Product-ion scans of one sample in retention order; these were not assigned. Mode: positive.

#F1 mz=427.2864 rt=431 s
427.2835 : 100; 425.3371 : 14; 301.1440 : 12; 95.0877 : 11; 171.0123 : 9; 381.3683 : 9; 111.1194 : 9; 202.0641 : 8; 189.1661 : 8; 258.2271 : 7; 316.1598 : 7; 370.3458 : 7; 141.0697 : 7; 199.1661 : 7; 302.1404 : 7; 314.2247 : 6; 315.1462 : 6; 265.1354 : 6; 379.3420 : 6

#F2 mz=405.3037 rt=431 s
149.0218 : 100; 121.0331 : 24; 167.0348 : 16; 151.0124 : 10; 145.0414 : 9; 333.1677 : 9; 292.2729 : 7; 350.3706 : 7; 185.1376 : 6; 349.1904 : 6; 360.3313 : 6; 167.1748 : 6; 190.1580 : 6; 402.4200 : 5

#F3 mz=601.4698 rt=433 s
601.4680 : 100; 288.1924 : 9; 599.8962 : 3; 172.0726 : 3; 439.2528 : 3; 442.3040 : 3; 312.1942 : 3; 286.1808 : 3; 513.4141 : 3; 197.0871 : 3; 599.4418 : 3; 219.1172 : 3; 300.1383 : 3; 485.4824 : 2; 125.1486 : 2; 390.8116 : 2; 429.4624 : 2; 199.1211 : 2; 314.2021 : 2; 598.3828 : 2; 448.2759 : 2; 332.1215 : 2; 348.3572 : 2; 598.6077 : 2

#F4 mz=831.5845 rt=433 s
427.2798 : 100; 413.2657 : 32; 428.2817 : 22; 441.2973 : 17; 414.2771 : 9; 442.2961 : 6; 385.2436 : 5; 315.1553 : 4; 415.2553 : 3; 316.1598 : 3; 429.2819 : 3; 411.3190 : 3; 129.1083 : 3; 286.1808 : 2; 298.2089 : 2; 519.3672 : 2; 409.3952 : 2

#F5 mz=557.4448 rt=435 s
557.4408 : 100; 302.1739 : 22; 219.1667 : 11; 554.3781 : 10; 288.1458 : 9; 84.0948 : 7; 218.1082 : 7; 136.1125 : 6; 217.1303 : 6; 263.2077 : 6; 301.1588 : 5; 424.2331 : 5; 181.1004 : 5; 284.1671 : 5; 373.2945 : 5; 426.3099 : 5; 300.1854 : 5; 261.1744 : 4; 537.3423 : 4; 171.1202 : 4; 196.1278 : 4; 305.1829 : 4; 513.3693 : 4; 531.4630 : 4; 158.0636 : 4; 274.1431 : 4; 260.1697 : 3; 555.4144 : 3

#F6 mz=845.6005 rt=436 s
441.2953 : 100; 427.2813 : 85; 428.2838 : 43; 425.3577 : 41; 442.3019 : 22; 426.3561 : 11; 443.3010 : 9; 429.3004 : 4; 430.3353 : 4; 288.1891 : 3; 493.9442 : 3; 574.7935 : 3; 301.1350 : 2; 315.1497 : 2; 665.3799 : 2; 316.1702 : 2

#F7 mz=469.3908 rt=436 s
469.3841 : 100; 172.1142 : 17; 116.0528 : 4; 173.1188 : 4; 351.2650 : 3; 429.3026 : 3; 466.4382 : 2; 205.9875 : 2; 238.1670 : 2; 109.0992 : 2; 427.2682 : 2; 151.1452 : 2; 210.0693 : 2; 347.0844 : 2; 465.3577 : 2; 180.0469 : 2; 208.0785 : 2; 260.1556 : 2; 300.2589 : 2; 368.3480 : 2

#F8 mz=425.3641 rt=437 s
423.3178 : 100; 135.1220 : 71; 272.2069 : 59; 287.1828 : 57; 163.1519 : 55

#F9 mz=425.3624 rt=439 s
423.3258 : 100; 425.3645 : 10; 407.2951 : 9; 409.3356 : 4; 174.1441 : 3; 255.2147 : 3; 408.3174 : 3; 366.2605 : 3; 109.0997 : 3

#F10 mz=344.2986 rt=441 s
344.2999 : 100; 328.2595 : 28; 329.2820 : 11; 314.2477 : 8; 244.1664 : 6; 232.1275 : 5; 174.1442 : 5; 342.2846 : 5; 230.1797 : 5; 315.2428 : 5; 258.1865 : 4; 285.3084 : 3; 330.2695 : 3; 216.1367 : 3

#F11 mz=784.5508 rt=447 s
122.0983 : 100; 124.0852 : 33; 607.4009 : 14; 497.2664 : 13; 123.0982 : 12; 551.3315 : 12; 552.2962 : 9; 368.1903 : 8; 495.2760 : 8; 496.2578 : 7; 143.0145 : 7; 273.1665 : 6; 439.2022 : 6; 608.3949 : 6; 203.1348 : 5; 386.1635 : 5

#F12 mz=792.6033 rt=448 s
129.1014 : 100; 130.1573 : 76; 131.1662 : 22; 408.2658 : 9; 128.1109 : 8; 551.3308 : 7; 553.3603 : 6; 664.4619 : 6

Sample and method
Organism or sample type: Pseudomonas aeruginosa
MS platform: microTOF LC
Study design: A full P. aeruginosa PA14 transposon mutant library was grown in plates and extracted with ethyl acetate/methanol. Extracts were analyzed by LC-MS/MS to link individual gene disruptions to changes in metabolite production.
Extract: ethyl acetate/methanol
Genotype: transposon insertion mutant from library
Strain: PA14
Study: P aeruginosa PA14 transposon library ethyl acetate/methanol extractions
